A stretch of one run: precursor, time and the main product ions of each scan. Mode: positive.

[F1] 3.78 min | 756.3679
No., Mass, Int.
1, 102.051, 10
2, 129.099, 23
3, 133.056, 40
4, 143.113, 25
5, 144.060, 11
6, 159.070, 11
7, 169.092, 19
8, 171.108, 11
9, 187.066, 24
10, 187.102, 8
11, 189.080, 23
12, 199.065, 13
13, 215.098, 10
14, 217.076, 18
15, 227.060, 72
16, 240.128, 9
17, 245.069, 42
18, 258.102, 19
19, 286.094, 17
20, 286.132, 10
21, 288.112, 30
22, 301.143, 15
23, 304.106, 10
24, 316.105, 100
25, 317.110, 15
26, 387.139, 52
27, 388.143, 11
28, 502.164, 8

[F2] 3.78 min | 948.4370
No., Mass, Int.
1, 129.099, 9
2, 133.057, 12
3, 143.075, 5
4, 143.116, 6
5, 169.091, 5
6, 187.065, 8
7, 189.081, 6
8, 217.073, 5
9, 227.059, 42
10, 228.063, 5
11, 240.127, 5
12, 245.071, 25
13, 258.101, 8
14, 288.113, 24
15, 289.112, 5
16, 298.095, 5
17, 301.143, 15
18, 316.106, 100
19, 317.106, 14
20, 318.110, 5
21, 355.119, 5
22, 369.129, 6
23, 387.139, 76
24, 388.146, 10
25, 458.206, 5
26, 486.204, 9
27, 700.324, 6
28, 948.440, 5

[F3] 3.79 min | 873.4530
No., Mass, Int.
1, 171.112, 22
2, 216.094, 38
3, 258.105, 34
4, 286.136, 100
5, 286.174, 19
6, 287.133, 42
7, 300.151, 26
8, 329.178, 28
9, 357.172, 99
10, 369.170, 21
11, 371.190, 46
12, 400.215, 24
13, 401.197, 22
14, 404.208, 30
15, 440.209, 19
16, 442.260, 47
17, 443.260, 20
18, 470.256, 59
19, 500.266, 22
20, 553.290, 43
21, 571.300, 49
22, 586.275, 25
23, 685.344, 29
24, 739.353, 26
25, 756.375, 58
26, 757.382, 26
27, 856.422, 22
28, 873.451, 95

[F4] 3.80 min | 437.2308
No., Mass, Int.
1, 110.069, 20
2, 118.084, 20
3, 129.100, 12
4, 141.063, 24
5, 143.116, 48
6, 157.131, 20
7, 158.090, 17
8, 159.073, 37
9, 171.110, 42
10, 186.084, 13
11, 187.069, 45
12, 188.070, 11
13, 189.121, 17
14, 197.126, 22
15, 212.101, 13
16, 216.095, 14
17, 223.106, 12
18, 223.152, 11
19, 242.110, 16
20, 258.106, 43
21, 268.161, 17
22, 286.137, 100
23, 287.134, 14
24, 300.149, 13
25, 329.174, 14
26, 343.192, 12
27, 357.171, 39
28, 383.187, 18

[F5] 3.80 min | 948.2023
No., Mass, Int.
1, 129.100, 14
2, 130.048, 7
3, 144.062, 7
4, 159.078, 9
5, 187.067, 13
6, 189.083, 6
7, 215.097, 9
8, 217.076, 7
9, 227.063, 33
10, 228.066, 9
11, 245.074, 21
12, 246.076, 6
13, 286.097, 8
14, 288.114, 20
15, 301.146, 12
16, 302.149, 6
17, 316.110, 100
18, 317.113, 16
19, 328.159, 6
20, 387.145, 53
21, 388.147, 11
22, 486.214, 10
23, 702.283, 6
24, 778.832, 6
25, 814.361, 6
26, 814.395, 6
27, 944.460, 7
28, 944.953, 5

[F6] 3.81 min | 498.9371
No., Mass, Int.
1, 110.069, 62
2, 120.079, 21
3, 129.099, 49
4, 132.100, 57
5, 136.073, 44
6, 143.115, 28
7, 145.094, 18
8, 152.057, 19
9, 157.129, 22
10, 159.072, 27
11, 166.058, 89
12, 169.133, 18
13, 171.110, 26
14, 185.127, 26
15, 199.102, 28
16, 201.120, 24
17, 209.138, 31
18, 220.105, 36
19, 221.108, 17
20, 223.150, 20
21, 227.100, 29
22, 237.132, 100
23, 240.129, 21
24, 251.148, 31
25, 332.203, 20
26, 356.133, 20
27, 451.257, 19
28, 452.265, 25

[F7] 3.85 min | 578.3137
No., Mass, Int.
1, 102.056, 20
2, 110.069, 18
3, 129.102, 100
4, 130.099, 19
5, 136.075, 29
6, 143.121, 18
7, 159.076, 29
8, 159.110, 46
9, 171.077, 20
10, 171.112, 23
11, 173.128, 31
12, 185.097, 20
13, 187.071, 18
14, 189.089, 35
15, 201.123, 29
16, 216.135, 56
17, 226.117, 26
18, 229.113, 18
19, 235.110, 18
20, 239.141, 25
21, 240.131, 27
22, 258.143, 24
23, 270.146, 34
24, 284.166, 21
25, 299.169, 19
26, 310.179, 27
27, 311.187, 23
28, 317.175, 18

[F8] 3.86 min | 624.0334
No., Mass, Int.
1, 393.970, 3
2, 413.977, 3
3, 455.987, 3
4, 475.994, 3
5, 477.988, 5
6, 540.005, 13
7, 558.015, 4
8, 622.028, 100
9, 624.032, 2

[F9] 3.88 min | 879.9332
No., Mass, Int.
1, 129.101, 29
2, 132.104, 27
3, 143.079, 20
4, 159.091, 100
5, 186.124, 17
6, 187.087, 16
7, 201.088, 27
8, 203.137, 21
9, 258.110, 15
10, 314.164, 14
11, 329.162, 28
12, 386.180, 20
13, 398.273, 16
14, 613.338, 25
15, 623.296, 15
16, 642.810, 16
17, 643.312, 14
18, 649.828, 16
19, 678.829, 18
20, 713.847, 17
21, 714.853, 17
22, 743.339, 15
23, 778.366, 16
24, 778.866, 15
25, 813.898, 16
26, 814.386, 26
27, 876.930, 24
28, 879.929, 72

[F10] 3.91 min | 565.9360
No., Mass, Int.
1, 104.055, 11
2, 110.071, 16
3, 120.079, 26
4, 129.101, 100
5, 130.065, 10
6, 130.084, 11
7, 136.077, 12
8, 147.113, 10
9, 155.081, 15
10, 175.086, 10
11, 185.092, 22
12, 187.107, 26
13, 198.132, 20
14, 201.083, 11
15, 213.088, 29
16, 215.144, 17
17, 226.118, 20
18, 240.134, 36
19, 243.134, 21
20, 244.127, 28
21, 262.139, 16
22, 269.155, 11
23, 280.136, 15
24, 344.122, 14
25, 409.203, 14
26, 415.163, 18
27, 455.234, 13
28, 537.307, 10

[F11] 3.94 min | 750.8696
No., Mass, Int.
1, 127.051, 18
2, 129.101, 43
3, 171.076, 21
4, 173.054, 19
5, 183.114, 31
6, 201.124, 19
7, 213.088, 21
8, 226.156, 100
9, 229.083, 18
10, 233.153, 18
11, 258.146, 22
12, 284.122, 39
13, 286.137, 88
14, 298.142, 18
15, 326.095, 27
16, 343.126, 31
17, 343.232, 53
18, 355.157, 41
19, 355.196, 19
20, 373.168, 21
21, 383.190, 20
22, 456.208, 51
23, 474.214, 19
24, 514.287, 21
25, 514.294, 41
26, 571.253, 18
27, 645.341, 21
28, 685.290, 21

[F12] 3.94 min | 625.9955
No., Mass, Int.
1, 110.071, 6
2, 120.079, 6
3, 129.101, 6
4, 181.112, 3
5, 227.927, 3
6, 238.123, 4
7, 262.132, 5
8, 280.142, 11
9, 290.919, 3
10, 331.952, 5
11, 393.223, 4
12, 393.973, 3
13, 394.966, 5
14, 413.979, 3
15, 455.982, 3
16, 456.983, 3
17, 475.986, 4
18, 476.995, 5
19, 477.989, 6
20, 478.991, 4
21, 540.006, 6
22, 541.009, 13
23, 542.012, 7
24, 558.016, 5
25, 559.017, 6
26, 622.027, 19
27, 623.030, 100
28, 624.031, 32

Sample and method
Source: Homo sapiens
Instrument: maXis
Method: aqueous extract, maXis
Material: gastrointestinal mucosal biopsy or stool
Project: Human dataset
